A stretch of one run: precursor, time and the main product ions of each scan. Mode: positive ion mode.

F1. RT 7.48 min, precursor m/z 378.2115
(95.0697, 115) (97.0615, 569) (99.0892, 482) (109.0992, 122) (111.1259, 179) (113.0793, 281) (115.1470, 410) (117.0404, 115) (123.1110, 338) (135.0704, 112) (139.1398, 84) (141.1637, 225) (142.1562, 130) (155.1310, 95) (157.0775, 215) (171.0944, 118) (177.1492, 104) (195.1838, 92) (231.2215, 111) (248.2378, 349) (261.2149, 100) (263.2457, 96) (290.3271, 111) (318.1330, 147) (320.3648, 146) (343.1642, 251) (360.3763, 999) (361.2513, 621)

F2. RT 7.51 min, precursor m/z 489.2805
(117.0100, 41) (147.0209, 140) (321.0290, 601) (377.0917, 999) (433.1545, 320)

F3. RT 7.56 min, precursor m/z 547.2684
(184.1516, 220) (193.1529, 45) (417.3269, 67) (433.2674, 80) (447.3281, 42) (459.4872, 91) (471.3433, 47) (473.3786, 57) (487.3286, 162) (488.3663, 61) (489.3951, 62) (503.3287, 56) (511.1833, 128) (512.2870, 100) (519.4993, 51) (528.4528, 261) (529.5115, 999) (530.4246, 371)

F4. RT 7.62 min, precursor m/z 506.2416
(111.1097, 78) (113.1148, 54) (123.1054, 48) (157.1976, 73) (287.2405, 58) (376.2806, 93) (391.3699, 58) (417.4439, 87) (431.3070, 52) (443.3723, 87) (445.5470, 57) (447.4737, 42) (451.0087, 106) (455.3691, 44) (471.3700, 127) (487.5048, 273) (488.4155, 535) (489.2373, 999)

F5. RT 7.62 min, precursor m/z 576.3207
(123.0390, 119) (169.1598, 143) (197.2153, 124) (251.0041, 122) (339.2686, 229) (377.3438, 105) (385.2237, 139) (388.3067, 119) (403.2632, 134) (433.2879, 686) (435.4230, 104) (444.5290, 108) (446.4132, 109) (455.1597, 103) (488.2002, 104) (499.4455, 151) (501.3709, 167) (515.4777, 177) (516.2769, 268) (517.4246, 170) (518.3842, 735) (531.5254, 178) (540.7156, 222) (541.4675, 481) (557.4402, 998) (558.4692, 861) (559.3590, 999) (567.8311, 138)

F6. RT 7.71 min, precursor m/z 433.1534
(215.1280, 67) (223.0276, 49) (245.0612, 58) (271.2122, 100) (279.0703, 244) (320.9832, 207) (335.1734, 715) (377.0545, 999)

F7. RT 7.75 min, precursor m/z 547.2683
(184.1530, 136) (311.2886, 65) (417.2588, 101) (459.4492, 77) (485.4704, 45) (487.4178, 111) (489.4626, 56) (491.3636, 224) (511.5864, 71) (528.4501, 467) (529.3953, 999) (530.4353, 271)

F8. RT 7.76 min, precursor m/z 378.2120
(99.1376, 449) (111.1520, 361) (113.1313, 442) (115.0852, 404) (123.1252, 258) (137.1444, 144) (141.1430, 344) (142.1346, 90) (155.0771, 92) (157.1586, 487) (159.1646, 100) (171.1635, 88) (195.2408, 222) (231.0609, 194) (248.2425, 369) (262.1352, 81) (280.2393, 464) (289.3382, 105) (295.0997, 116) (315.2465, 187) (318.3222, 134) (320.9160, 404) (322.0903, 999) (327.3467, 97) (343.2130, 245) (359.2573, 243) (360.2672, 926) (361.2932, 634)

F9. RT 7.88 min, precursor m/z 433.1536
(123.0195, 61) (188.9583, 47) (215.2280, 42) (271.2367, 68) (279.1250, 119) (307.3641, 41) (321.0686, 137) (323.1769, 40) (333.3360, 45) (335.2521, 365) (345.2860, 59) (372.6844, 48) (373.3274, 92) (375.1679, 140) (377.1178, 626) (397.3510, 124) (398.2754, 65) (405.4034, 45) (415.3561, 999) (416.2256, 423)

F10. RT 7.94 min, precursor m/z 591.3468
(267.2235, 53) (319.2056, 55) (331.1198, 68) (347.1985, 55) (385.1879, 52) (391.2527, 57) (401.3550, 78) (403.2965, 95) (405.1965, 53) (417.2664, 58) (419.3577, 67) (461.3702, 249) (477.4399, 54) (487.4621, 55) (489.5154, 59) (503.5415, 121) (515.3516, 91) (517.5032, 94) (529.6075, 114) (531.4521, 270) (533.3701, 265) (545.5510, 125) (547.6349, 64) (555.5048, 110) (556.3815, 87) (572.8186, 142) (573.5262, 999) (574.5203, 570)

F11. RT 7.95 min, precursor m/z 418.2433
(157.1578, 42) (275.0606, 54) (289.0916, 63) (321.3569, 41) (331.1708, 145) (359.1875, 181) (361.3225, 114) (363.1660, 224) (373.2950, 109) (374.7626, 49) (377.2602, 47) (383.2715, 116) (384.2952, 51) (400.3675, 94) (401.3282, 999) (402.2266, 212)

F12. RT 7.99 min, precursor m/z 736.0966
(719.1654, 999)

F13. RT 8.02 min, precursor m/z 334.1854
(97.0841, 387) (111.1099, 139) (113.1214, 214) (115.1521, 277) (119.1195, 77) (123.1479, 148) (141.1612, 212) (148.9888, 130) (157.1669, 215) (167.1782, 165) (169.1183, 312) (171.1456, 176) (204.2252, 73) (213.1855, 116) (215.2321, 81) (225.2747, 97) (233.1938, 82) (241.2874, 114) (243.1635, 105) (257.2263, 129) (271.1813, 109) (274.2395, 214) (288.2992, 94) (299.3360, 230) (306.2848, 73) (316.1538, 823) (317.1171, 999) (319.1349, 111)

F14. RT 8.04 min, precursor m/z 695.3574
(565.5599, 46) (657.0505, 138) (686.7255, 999)

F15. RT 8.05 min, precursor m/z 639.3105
(393.0866, 59) (394.0899, 95) (395.0916, 66) (526.1841, 189) (527.1866, 314) (582.2461, 343) (583.2490, 999) (639.3121, 152)

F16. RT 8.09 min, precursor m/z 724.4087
(300.3716, 125) (395.3313, 125) (405.3816, 149) (420.3024, 122) (425.4864, 141) (462.1091, 110) (494.1954, 150) (506.3370, 115) (524.4409, 132) (539.4111, 141) (594.3815, 204) (626.6132, 172) (635.4896, 138) (637.4849, 203) (638.3746, 999) (639.3768, 146) (652.4715, 125) (663.4642, 156) (666.6269, 124) (671.6497, 135) (677.4581, 136) (678.7016, 252) (680.9659, 114) (689.4924, 309) (705.6061, 282) (706.6015, 612) (707.6100, 444) (716.0402, 134)

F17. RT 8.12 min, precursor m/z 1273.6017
(126.0251, 54) (164.8556, 53) (193.1209, 67) (255.0014, 54) (294.3377, 59) (393.0846, 83) (459.1064, 56) (525.1812, 280) (581.2420, 999) (635.2868, 58) (637.3068, 250) (656.1918, 61) (679.6452, 54) (969.8279, 52) (1247.0275, 59)

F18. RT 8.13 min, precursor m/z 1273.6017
(525.2020, 138) (581.2797, 413) (637.3450, 999)

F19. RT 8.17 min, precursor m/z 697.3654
(311.1878, 59) (409.3967, 52) (451.2676, 41) (565.4183, 41) (567.3349, 146) (581.3530, 49) (609.3548, 93) (621.4859, 55) (637.3293, 999) (638.4183, 95) (639.4762, 82) (659.4402, 114) (660.4156, 60) (678.5831, 62) (679.5164, 323) (680.4926, 173)

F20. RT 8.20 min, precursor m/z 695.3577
(311.2193, 327) (335.3770, 261) (365.2624, 227) (393.4259, 280) (407.2690, 562) (409.2836, 245) (421.1907, 209) (467.2998, 212) (479.3371, 432) (481.3600, 283) (491.3830, 213) (493.2972, 347) (507.4342, 264) (509.4034, 242) (522.2250, 233) (565.3411, 824) (581.2689, 361) (607.3774, 364) (621.3982, 562) (622.3965, 392) (635.3959, 873) (637.4351, 219) (647.5653, 219) (649.5152, 225) (663.4748, 329) (676.8191, 529) (677.5870, 999) (678.4813, 437)

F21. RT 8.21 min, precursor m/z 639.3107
(393.0880, 43) (394.0899, 84) (395.0914, 70) (526.1838, 134) (527.1866, 314) (582.2465, 194) (583.2491, 999) (639.3120, 147)

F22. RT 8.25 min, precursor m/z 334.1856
(97.1136, 361) (109.1089, 161) (111.1408, 197) (113.0989, 144) (121.0841, 63) (123.1532, 131) (131.1458, 67) (141.1858, 81) (149.1253, 79) (155.1884, 111) (157.2024, 204) (169.1929, 236) (171.1816, 421) (180.1287, 62) (204.1754, 147) (232.1602, 70) (240.0085, 62) (241.2319, 196) (243.0501, 81) (274.2136, 241) (275.9358, 88) (288.9357, 65) (290.2934, 64) (298.1879, 83) (299.2027, 315) (306.3174, 105) (316.2338, 595) (317.2151, 999)

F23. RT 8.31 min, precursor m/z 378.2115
(85.0573, 121) (97.1217, 524) (99.1068, 617) (101.1006, 433) (109.0017, 148) (111.1447, 222) (113.0668, 300) (115.1547, 500) (123.1106, 246) (137.0846, 117) (141.1192, 214) (142.1403, 172) (155.1953, 193) (157.1625, 455) (197.1786, 104) (211.0787, 80) (231.1034, 182) (248.1516, 580) (279.8304, 88) (289.3065, 85) (311.2370, 94) (318.0513, 192) (320.1674, 142) (332.3712, 104) (342.2819, 133) (343.1364, 149) (360.4248, 999) (361.2897, 636)

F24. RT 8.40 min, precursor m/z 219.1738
(95.1074, 112) (121.1222, 100) (123.1409, 146) (125.1428, 52) (133.1198, 71) (135.1293, 186) (159.0159, 683) (161.1815, 303) (163.2015, 130) (173.1397, 184) (175.1938, 197) (177.2162, 430) (178.0404, 81) (191.2224, 337) (201.1545, 999)

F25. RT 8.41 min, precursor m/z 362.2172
(119.0856, 999) (120.0889, 567) (240.2690, 242) (241.2722, 434)

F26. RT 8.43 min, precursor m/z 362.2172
(97.1346, 161) (99.0417, 239) (101.0560, 136) (111.0517, 45) (113.1278, 193) (115.0817, 110) (119.0809, 608) (120.1093, 336) (123.0751, 81) (125.0808, 48) (127.1365, 55) (137.1441, 57) (157.1500, 117) (171.1454, 40) (181.1820, 58) (232.1023, 55) (240.2827, 634) (242.2666, 195) (243.2386, 61) (291.2799, 48) (302.3534, 53) (316.3411, 46) (326.2379, 46) (327.2159, 42) (344.2659, 320) (345.1937, 999)

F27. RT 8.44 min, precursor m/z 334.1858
(97.0726, 311) (99.1109, 205) (101.1201, 310) (109.0947, 261) (113.1038, 271) (115.1532, 166) (122.9887, 211) (125.0533, 115) (131.0303, 135) (149.0829, 277) (155.0644, 96) (157.0750, 424) (167.1304, 204) (169.1914, 393) (171.1899, 512) (204.1790, 257) (225.1471, 102) (260.3200, 112) (271.2619, 85) (272.1928, 109) (274.2883, 217) (276.2893, 94) (288.1634, 101) (292.3587, 94) (298.1134, 107) (299.2568, 273) (316.2801, 923) (317.2868, 999)

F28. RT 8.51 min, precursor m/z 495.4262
(201.1752, 239) (268.2774, 215) (353.3661, 999) (420.4469, 57)

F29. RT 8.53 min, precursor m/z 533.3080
(255.1833, 72) (343.3212, 69) (361.3598, 53) (363.2613, 44) (403.3036, 245) (413.3275, 52) (419.3530, 56) (431.3409, 53) (433.3948, 60) (439.4919, 46) (445.2729, 188) (455.2424, 43) (457.4510, 82) (459.4235, 61) (471.5720, 67) (473.3634, 355) (474.2555, 61) (475.4402, 192) (487.4935, 74) (489.3448, 126) (496.5740, 48) (497.5125, 94) (498.3904, 83) (505.4784, 59) (514.4769, 157) (515.4509, 999) (516.4335, 315) (524.8445, 277)

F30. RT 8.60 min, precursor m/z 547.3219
(311.2443, 68) (417.3287, 167) (433.3896, 51) (443.2519, 58) (447.3268, 58) (459.3834, 121) (487.3765, 186) (489.4167, 111) (511.3415, 103) (512.3860, 100) (528.4761, 145) (529.4305, 999) (530.3799, 346)

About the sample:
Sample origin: Homo sapiens
Mass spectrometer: LTQ Orbitrap Velos
Study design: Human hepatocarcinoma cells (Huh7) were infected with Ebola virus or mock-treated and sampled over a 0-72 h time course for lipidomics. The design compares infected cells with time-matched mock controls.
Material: hepatocarcinoma cell line cells
Time: 8 h
Treatment: Ebola virus infection
Method: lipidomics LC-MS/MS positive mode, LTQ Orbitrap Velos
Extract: chloroform/methanol lipid phase (MPLEx)
Title: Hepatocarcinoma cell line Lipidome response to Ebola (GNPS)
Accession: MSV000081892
